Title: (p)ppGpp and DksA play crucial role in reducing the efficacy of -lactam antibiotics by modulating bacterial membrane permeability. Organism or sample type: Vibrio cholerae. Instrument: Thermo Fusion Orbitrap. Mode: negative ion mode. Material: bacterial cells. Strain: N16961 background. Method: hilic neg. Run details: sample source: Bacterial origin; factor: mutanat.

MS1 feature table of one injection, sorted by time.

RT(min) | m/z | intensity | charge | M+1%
5.73 | 118.969 | 1.4e4 | - | -
5.73 | 338.929 | 9.3e3 | - | -
5.73 | 328.901 | 9.2e3 | - | -
5.73 | 346.789 | 8.3e3 | - | -
5.73 | 314.980 | 8.1e3 | - | -
5.73 | 320.747 | 7.9e3 | - | -
5.73 | 264.843 | 6.7e3 | - | -
5.73 | 238.994 | 6.3e3 | - | -
5.73 | 344.849 | 5.7e3 | - | -
5.73 | 159.992 | 5.3e3 | - | -
5.73 | 170.911 | 5.3e3 | - | -
5.73 | 108.021 | 5.3e3 | - | -
5.76 | 223.002 | 4.2e4 | - | -
5.76 | 296.934 | 2.8e4 | - | -
5.76 | 218.006 | 1.6e4 | - | -
5.76 | 370.867 | 1.3e4 | - | -
5.76 | 298.932 | 1.2e4 | - | -
5.76 | 175.072 | 1.1e4 | - | -
5.76 | 204.034 | 1.1e4 | - | -
5.76 | 338.775 | 9.6e3 | - | -
5.76 | 134.926 | 9.4e3 | - | -
5.76 | 258.978 | 8.6e3 | - | -
5.76 | 240.798 | 8.2e3 | - | -
5.76 | 162.940 | 7.4e3 | - | -
5.76 | 336.778 | 7.2e3 | - | -
5.76 | 159.965 | 6.9e3 | - | -
5.76 | 178.843 | 6.4e3 | - | -
5.76 | 384.867 | 6.1e3 | - | -
5.76 | 462.596 | 6.0e3 | - | -
5.76 | 296.919 | 5.9e3 | - | -
5.76 | 213.150 | 5.9e3 | - | -
5.76 | 352.945 | 5.8e3 | - | -
5.76 | 118.041 | 5.3e3 | - | -
5.76 | 291.028 | 5.1e3 | - | -
5.76 | 143.021 | 5.0e3 | - | -
5.76 | 494.654 | 5.0e3 | - | -
5.79 | 92.928 | 5.4e4 | - | -
5.79 | 116.972 | 3.9e4 | - | -
5.79 | 134.943 | 2.9e4 | - | -
5.79 | 144.973 | 2.8e4 | - | -
5.79 | 119.947 | 1.6e4 | - | -
5.79 | 299.011 | 1.3e4 | - | -
5.79 | 362.820 | 7.1e3 | - | -
5.79 | 396.677 | 6.7e3 | - | -
5.79 | 390.661 | 6.5e3 | - | -
5.79 | 194.906 | 6.4e3 | - | -
5.79 | 412.708 | 6.3e3 | - | -
5.79 | 180.840 | 5.9e3 | - | -
5.79 | 215.104 | 5.9e3 | - | -
5.79 | 394.896 | 5.9e3 | - | -
5.79 | 470.609 | 5.1e3 | - | -
5.79 | 330.815 | 5.1e3 | - | -
5.79 | 398.674 | 4.9e3 | - | -
5.79 | 127.015 | 4.7e3 | - | -
5.79 | 472.606 | 4.6e3 | - | -
5.82 | 144.111 | 4.2e4 | - | -
5.82 | 212.981 | 4.0e4 | - | -
5.82 | 172.962 | 2.5e4 | - | -
5.82 | 227.033 | 2.2e4 | - | -
5.82 | 226.892 | 1.6e4 | - | -
5.82 | 117.008 | 1.5e4 | - | -
5.82 | 275.054 | 1.5e4 | - | -
5.82 | 310.994 | 1.5e4 | - | -
5.82 | 360.178 | 1.3e4 | - | -
5.82 | 254.968 | 1.1e4 | - | -
5.82 | 229.030 | 8.0e3 | - | -
5.82 | 335.039 | 7.2e3 | - | -
5.82 | 277.051 | 7.0e3 | - | -
5.82 | 121.944 | 6.6e3 | - | -
5.82 | 272.856 | 6.3e3 | - | -
5.82 | 155.071 | 5.7e3 | - | -
5.82 | 306.770 | 5.2e3 | - | -
5.82 | 310.853 | 5.1e3 | - | -
5.82 | 222.827 | 5.1e3 | - | -
5.82 | 418.724 | 5.0e3 | - | -
5.82 | 446.622 | 5.0e3 | - | -
5.82 | 171.077 | 4.9e3 | - | -
5.85 | 276.989 | 3.4e4 | - | -
5.85 | 144.045 | 1.6e4 | - | -
5.85 | 165.041 | 1.1e4 | - | -
5.85 | 322.744 | 9.6e3 | - | -
5.85 | 219.051 | 8.9e3 | - | -
5.85 | 224.166 | 8.6e3 | - | -
5.85 | 262.846 | 8.3e3 | - | -
5.85 | 310.935 | 7.7e3 | - | -
5.85 | 286.049 | 6.4e3 | - | -
5.85 | 435.270 | 5.4e3 | - | -
5.85 | 436.752 | 5.3e3 | - | -
5.85 | 151.061 | 4.8e3 | - | -
5.88 | 330.167 | 1.7e4 | - | -
5.88 | 188.056 | 1.7e4 | - | -
5.88 | 131.035 | 1.6e4 | - | -
5.88 | 205.083 | 1.2e4 | - | -
5.88 | 286.890 | 1.1e4 | - | -
5.88 | 368.836 | 7.6e3 | - | -
5.88 | 246.814 | 7.2e3 | - | -
5.88 | 113.061 | 5.9e3 | - | -
5.88 | 230.840 | 4.9e3 | - | -
5.88 | 472.241 | 4.6e3 | - | -
5.91 | 85.029 | 2.8e4 | - | -
